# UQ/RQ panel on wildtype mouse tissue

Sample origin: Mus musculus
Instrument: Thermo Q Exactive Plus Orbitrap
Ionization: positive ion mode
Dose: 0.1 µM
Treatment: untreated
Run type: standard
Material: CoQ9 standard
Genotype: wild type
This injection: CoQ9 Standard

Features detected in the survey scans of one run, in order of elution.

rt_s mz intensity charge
250 931.6 2.3e4 -
250 670.5 2.1e4 -
250 605.4 1.8e4 -
250 613.5 1.7e4 -
250 792.6 1.6e4 -
250 876.7 1.5e4 -
250 708.0 1.3e4 1
250 744.6 4.3e4 1
250 600.5 4.1e4 -
250 780.6 4.0e4 1
250 693.5 3.9e4 -
250 751.6 3.7e4 -
250 689.5 2.8e4 -
250 698.5 2.4e4 -
250 896.7 2.1e4 -
250 802.6 1.7e4 -
250 818.6 1.6e4 -
250 795.6 1.6e4 -
250 846.6 1.5e4 1
250 683.5 1.4e4 -
250 624.5 1.3e4 -
250 635.0 1.3e4 -
250 679.0 1.3e4 -
250 737.0 1.3e4 1
250 929.2 1.0e4 -
250 606.0 9.0e3 -
251 606.5 3.7e4 1
251 610.6 3.5e4 -
251 809.6 3.4e4 -
251 621.5 3.1e4 -
251 654.5 2.5e4 -
251 608.5 1.9e4 1
251 858.5 1.3e4 1
251 757.5 1.3e4 -
251 795.5 1.1e4 -
251 639.5 1.1e4 -
251 643.5 2.9e4 -
251 694.0 2.8e4 -
251 629.5 2.7e4 -
251 810.1 1.8e4 -
251 923.7 1.6e4 -
251 646.5 1.4e4 -
251 738.5 1.3e4 -
252 656.5 3.8e4 -
252 652.5 2.5e4 -
252 714.5 2.1e4 -
252 854.6 1.7e4 -
252 627.5 1.5e4 -
253 612.6 3.6e4 -
253 636.0 3.0e4 -
253 669.4 3.0e4 -
253 617.5 2.2e4 -
253 839.1 1.6e4 -
253 682.6 1.4e4 -
253 696.6 2.2e4 -
253 663.0 2.0e4 1
253 833.6 1.6e4 -
253 897.2 1.1e4 -
254 649.0 4.2e4 1
254 630.5 3.4e4 -
254 684.6 2.9e4 -
254 728.6 2.8e4 -
254 742.6 2.7e4 1
254 852.1 2.4e4 1
254 715.6 2.2e4 -
254 955.5 1.7e4 1
254 741.6 1.7e4 -
254 939.5 1.6e4 -
254 747.5 1.6e4 -
254 834.6 1.4e4 -
254 621.0 8.6e3 -
255 729.4 4.3e4 -
255 678.0 4.3e4 -
255 656.5 4.3e4 -
255 693.5 3.9e4 -
255 794.1 3.8e4 1
255 752.1 3.3e4 -
255 616.5 3.2e4 -
255 772.6 3.1e4 -
255 851.6 3.0e4 1
255 718.6 3.0e4 -
255 640.5 2.6e4 1
255 710.6 2.5e4 1
255 756.6 2.5e4 -
255 652.4 2.3e4 -
255 757.6 2.2e4 -
255 841.7 2.0e4 -
255 801.6 1.9e4 -
255 779.6 1.9e4 -
255 724.6 1.6e4 1
255 882.3 1.4e4 -
255 636.5 1.3e4 -
255 874.6 1.2e4 -
255 850.7 1.2e4 -
255 868.1 1.2e4 -
255 765.1 4.0e4 1
255 657.5 3.8e4 -
255 879.3 3.7e4 1
255 652.6 2.7e4 -
255 695.5 2.1e4 -
255 754.6 2.0e4 -
255 624.5 1.9e4 -
255 654.6 1.8e4 -
255 845.6 1.7e4 -
255 738.6 1.7e4 -
255 804.6 1.6e4 -
255 668.5 1.5e4 -
255 860.7 1.4e4 -
255 818.6 1.4e4 -
256 645.5 2.0e4 -
256 844.7 1.6e4 -
256 650.5 1.5e4 -
256 825.6 1.5e4 -
256 888.6 1.1e4 -
256 910.2 9.0e3 -
256 880.6 2.8e4 -
256 823.1 2.8e4 1
256 613.6 1.8e4 -
256 611.4 1.8e4 -
256 821.6 1.3e4 -
256 743.4 8.4e3 -
257 771.6 2.5e4 -
257 632.6 2.3e4 -
257 699.6 1.9e4 -
257 873.6 1.4e4 -
257 751.0 1.3e4 -
257 850.7 1.0e4 -
257 611.6 9.8e3 -
258 628.5 4.0e4 -
258 656.5 3.5e4 -
258 881.3 3.3e4 -
258 620.5 3.1e4 -
258 796.6 2.6e4 1
258 663.0 2.4e4 -
258 729.6 2.1e4 -
258 713.6 1.9e4 -
258 827.6 1.9e4 -
258 883.3 1.2e4 -
258 653.6 1.2e4 -
258 671.2 1.0e4 -
258 939.7 3.1e4 -
258 721.1 2.8e4 1
258 624.5 2.0e4 -
258 634.0 1.8e4 -
258 875.6 1.2e4 -
258 641.5 1.2e4 -
258 980.7 1.0e4 -
259 601.5 2.6e4 1
259 613.6 2.5e4 -
259 615.5 2.4e4 -
259 701.5 2.4e4 -
259 710.5 2.2e4 -
259 675.5 2.1e4 -
259 611.3 2.0e4 -
259 828.6 1.8e4 -
259 668.6 1.5e4 -
259 854.7 1.4e4 -
259 739.6 1.4e4 -
259 698.7 1.1e4 -
259 609.5 1.0e4 -
259 780.1 1.0e4 -
259 630.6 3.1e4 -
259 601.5 2.9e4 1
259 642.4 2.7e4 1
259 655.5 2.4e4 -
259 903.7 2.3e4 -
259 871.7 2.1e4 -
259 655.4 2.1e4 -
259 622.5 2.0e4 -
259 699.4 1.7e4 -
259 848.6 1.4e4 -
260 618.5 3.1e4 -
260 650.5 1.9e4 -
261 757.6 2.7e4 -
261 926.2 1.5e4 1
261 693.0 1.5e4 -
261 651.5 1.4e4 -
261 985.7 1.1e4 1
261 750.1 3.0e4 1
261 787.6 2.8e4 -
261 642.5 2.7e4 -
261 694.6 2.6e4 -
261 779.1 2.6e4 -
261 826.6 2.0e4 -
261 789.6 1.9e4 -
261 762.6 1.4e4 -
261 669.5 1.3e4 -
261 989.7 1.2e4 -
261 623.4 1.0e4 -
262 797.2 3.7e4 -
262 604.5 3.6e4 -
262 794.7 2.2e4 -
262 717.6 2.1e4 1
262 714.6 1.9e4 -
262 769.6 1.7e4 -
262 849.6 1.1e4 -
262 988.7 1.1e4 -
262 877.7 9.8e3 -
262 984.8 9.1e3 -
263 638.6 2.8e4 1
